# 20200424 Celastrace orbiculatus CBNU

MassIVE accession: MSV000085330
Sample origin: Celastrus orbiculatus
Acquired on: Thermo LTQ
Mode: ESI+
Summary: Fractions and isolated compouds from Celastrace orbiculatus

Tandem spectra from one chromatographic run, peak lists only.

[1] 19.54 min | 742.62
349.17;7
449.42;28
461.40;18
621.62;4
639.66;24
657.57;100
675.56;67

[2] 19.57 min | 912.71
449.32;19
461.45;7
613.51;5
621.52;5
631.48;3
639.51;19
657.56;77
675.52;44
742.57;100
747.73;3
765.70;5
783.50;12
791.54;3
809.73;30
827.62;44
845.69;9
894.61;14

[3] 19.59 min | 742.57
443.54;3
449.43;25
461.46;13
621.58;7
639.61;25
657.58;100
675.48;57

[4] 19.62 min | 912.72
449.37;20
461.37;10
613.60;6
621.62;6
631.62;5
639.58;17
657.54;65
675.54;38
742.61;100
747.71;3
765.56;4
783.64;9
791.68;4
809.63;27
827.64;36
845.73;8
894.66;13

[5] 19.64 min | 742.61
349.41;5
407.38;3
447.37;4
449.42;21
461.46;14
531.45;4
621.65;4
639.20;5
639.81;22
657.65;100
675.46;59

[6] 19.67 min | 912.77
449.42;21
461.32;8
613.48;4
621.56;4
631.58;5
639.53;16
657.51;76
675.49;46
742.53;100
765.61;7
783.58;9
791.63;5
809.71;26
827.73;31
845.70;7
894.64;13

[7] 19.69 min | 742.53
429.32;3
447.50;3
449.40;25
461.39;18
639.57;20
657.56;100
675.45;54

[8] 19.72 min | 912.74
449.31;18
461.36;6
515.38;4
613.56;4
621.49;4
631.50;3
639.57;15
657.59;72
675.52;42
742.60;100
765.56;5
783.52;9
791.55;4
809.73;27
827.64;37
845.69;8
894.77;14

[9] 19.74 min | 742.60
349.17;5
429.51;4
443.54;6
447.48;4
449.38;32
461.33;23
621.45;7
639.56;14
657.58;100
675.51;42
693.62;4

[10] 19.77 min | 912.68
449.43;22
461.46;11
631.61;5
639.52;18
657.51;73
675.59;50
742.56;100
765.66;5
783.54;8
791.65;6
809.71;26
827.74;37
845.71;11
894.64;14

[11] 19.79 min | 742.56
449.47;21
461.39;15
531.51;4
621.68;8
639.60;24
657.58;100
675.58;45

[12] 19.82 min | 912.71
449.39;21
461.46;12
613.47;5
621.59;6
631.56;5
639.58;16
657.61;71
675.45;42
742.62;100
747.76;3
765.62;6
783.55;8
791.71;6
809.73;30
827.66;41
845.67;8
894.68;14

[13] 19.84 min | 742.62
349.35;4
449.33;30
461.38;15
531.11;4
621.44;3
639.58;21
657.61;100
675.56;43

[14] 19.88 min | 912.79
449.36;16
461.43;7
613.52;7
621.58;8
631.60;7
639.53;20
657.48;77
675.50;47
742.56;100
765.80;5
783.51;9
791.60;5
809.74;30
827.74;38
845.55;7
894.69;13

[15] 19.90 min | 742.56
407.26;5
443.48;4
447.53;4
449.43;25
461.35;10
621.56;6
639.62;15
657.52;100
675.55;51
693.47;4

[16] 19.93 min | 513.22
157.03;8
173.02;7
175.08;10
187.04;5
189.12;5
197.14;18
215.16;100
233.18;14
253.24;4
257.18;13
273.22;6
279.21;17
295.21;14
337.15;61
349.22;42
355.24;19
391.28;4
397.25;62
453.24;17
471.17;4

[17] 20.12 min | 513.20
156.99;5
173.07;5
175.05;7
187.12;5
189.11;4
197.10;11
215.16;100
233.14;12
253.14;4
257.23;7
272.99;3
279.10;14
295.22;20
319.33;5
331.25;4
337.24;48
349.27;28
355.23;17
391.35;6
397.24;59
453.26;26
471.09;6

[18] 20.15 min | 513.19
157.07;6
173.12;7
174.97;9
187.00;4
189.14;5
197.15;17
215.13;100
233.15;14
257.19;8
273.17;4
279.25;12
295.20;16
319.02;3
331.18;3
337.24;56
349.25;35
355.20;19
391.23;7
397.25;59
453.23;24
470.91;6

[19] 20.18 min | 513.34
157.06;9
173.02;6
174.97;11
187.19;4
189.19;4
197.07;14
215.07;100
233.18;14
253.16;3
257.23;11
273.04;4
279.12;10
295.21;17
319.22;4
331.25;4
337.28;61
349.26;34
355.23;17
391.18;6
396.68;6
397.29;60
453.23;17
471.00;7

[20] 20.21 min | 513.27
157.08;5
173.01;7
174.96;10
197.04;13
215.09;100
233.06;11
253.12;5
257.17;6
273.21;4
279.25;10
295.16;15
319.33;5
337.11;46
349.26;29
355.22;16
391.34;9
396.72;7
397.34;46
453.36;16
471.15;5

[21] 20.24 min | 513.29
157.08;6
173.07;5
175.09;9
186.98;5
189.13;5
197.16;15
215.08;100
233.14;9
253.16;6
257.21;8
273.31;8
279.23;17
295.14;13
319.23;3
337.23;57
349.29;28
355.22;16
391.17;4
397.24;60
453.27;24
471.00;5

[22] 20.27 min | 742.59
447.40;4
449.38;27
461.39;21
531.33;3
621.66;6
639.50;17
657.58;100
675.47;58

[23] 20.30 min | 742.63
349.29;3
407.37;4
449.34;32
461.41;19
621.47;4
639.55;14
657.59;100
675.01;5
675.64;65
693.40;5

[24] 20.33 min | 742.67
407.45;3
449.45;26
461.47;19
621.71;5
639.55;12
657.51;100
658.65;4
675.55;54
693.49;7

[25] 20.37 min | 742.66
407.44;4
447.41;3
449.34;30
461.45;18
621.45;4
639.60;23
657.48;100
675.55;76
693.57;3

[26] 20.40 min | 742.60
431.44;4
443.37;5
449.37;29
461.47;14
621.62;4
639.50;18
657.55;100
675.47;57

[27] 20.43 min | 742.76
407.56;4
449.37;20
461.53;8
531.01;3
639.51;19
657.51;100
658.58;9
675.49;58
676.64;4

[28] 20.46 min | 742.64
349.39;3
449.36;30
461.35;16
531.23;4
621.47;4
639.53;15
657.54;100
675.52;50

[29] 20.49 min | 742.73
449.41;31
461.39;12
531.33;5
621.54;4
639.51;21
643.62;4
657.51;100
658.72;9
675.41;59
676.63;4

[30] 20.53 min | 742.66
349.29;4
449.33;32
461.52;11
531.25;3
639.62;22
657.48;100
674.96;10
675.65;50
724.70;3

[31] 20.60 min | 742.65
349.24;5
407.46;3
429.28;4
447.35;6
449.46;36
461.36;20
515.52;4
531.22;4
613.79;4
621.75;4
639.45;23
657.64;100
675.47;71
689.73;4
693.56;6

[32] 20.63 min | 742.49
405.36;6
407.59;4
447.40;3
449.29;20
461.46;25
613.65;4
621.76;4
639.65;15
657.51;100
675.41;62

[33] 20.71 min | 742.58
449.40;32
461.43;15
515.54;4
531.44;7
639.75;12
657.61;100
675.54;55

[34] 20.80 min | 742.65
449.40;25
461.49;13
621.60;6
639.53;17
657.50;100
675.49;40
699.49;3

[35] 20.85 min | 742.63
447.40;4
449.37;31
461.35;17
639.49;22
640.39;3
643.75;10
657.54;100
675.55;73
693.68;4

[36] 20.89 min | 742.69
449.40;37
461.48;9
621.57;10
639.52;7
657.56;100
658.66;5
675.46;41
709.47;4

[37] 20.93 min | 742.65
349.41;3
447.56;4
449.36;23
461.51;14
481.47;3
639.55;25
643.66;13
657.53;100
675.64;49
693.54;8

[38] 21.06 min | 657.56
197.14;6
213.28;5
215.19;52
251.15;5
279.13;18
331.48;14
355.54;16
358.86;7
377.34;16
413.32;19
414.43;10
420.28;7
449.36;9
469.55;11
470.44;6
475.35;38
479.40;7
494.42;5
535.53;100
536.47;15
541.60;7
595.73;5

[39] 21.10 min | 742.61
321.42;7
331.28;7
387.43;4
389.43;4
407.54;5
449.33;34
461.46;10
621.64;3
639.56;21
643.63;10
657.54;100
675.51;49
693.41;4

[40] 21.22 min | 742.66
447.33;6
449.33;30
461.39;12
531.17;4
621.21;5
639.59;8
643.54;14
657.59;100
675.51;44

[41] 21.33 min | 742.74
443.45;7
447.38;7
449.39;25
461.37;9
481.28;3
531.52;4
613.71;4
621.52;7
639.49;10
657.51;100
658.46;11
675.57;47
676.56;10

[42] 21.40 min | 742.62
407.57;4
443.48;3
449.37;16
461.49;20
621.56;6
639.63;7
643.53;9
657.62;100
675.45;58

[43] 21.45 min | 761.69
251.24;3
252.23;3
483.44;4
501.46;24
502.39;4
520.70;3
559.55;4
673.59;3
711.49;3
729.67;9
730.75;6
731.72;4
732.86;2
743.56;75
744.72;36
761.60;100

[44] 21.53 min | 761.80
391.44;3
475.32;2
501.63;17
502.39;3
616.79;5
641.53;3
675.88;2
711.55;3
712.62;3
729.71;3
730.70;8
731.42;2
732.71;3
743.56;52
744.59;27
761.66;100

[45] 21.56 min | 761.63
393.29;3
461.43;6
483.64;3
501.43;21
502.56;6
559.52;3
615.86;3
631.59;3
674.66;3
712.05;5
729.53;3
730.50;3
743.67;82
744.72;17
761.73;100

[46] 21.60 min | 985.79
711.58;3
729.64;6
739.64;4
936.88;7
941.82;11
942.82;10
953.78;10
967.85;100
968.86;35
985.93;4

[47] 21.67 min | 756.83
407.31;6
429.50;4
447.44;6
461.43;8
463.43;10
545.51;6
635.64;8
653.63;13
657.60;5
671.58;100
672.71;7
689.56;82
690.62;6
707.50;8

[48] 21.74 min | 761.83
251.29;2
391.31;3
393.53;2
483.48;3
501.53;15
502.32;6
535.39;2
559.54;5
632.74;2
643.88;2
672.69;3
716.70;2
729.49;5
730.68;7
731.59;5
743.77;51
744.71;29
761.59;100

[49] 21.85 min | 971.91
711.88;3
729.74;17
730.79;4
921.84;6
939.98;12
940.81;4
953.83;100
954.97;37

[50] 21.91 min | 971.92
725.71;7
729.54;13
730.64;6
921.74;5
927.90;4
939.85;11
940.85;6
953.83;100
954.85;48

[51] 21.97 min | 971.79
699.77;3
729.77;8
730.70;5
921.69;5
939.85;5
941.08;3
953.83;100
954.88;37
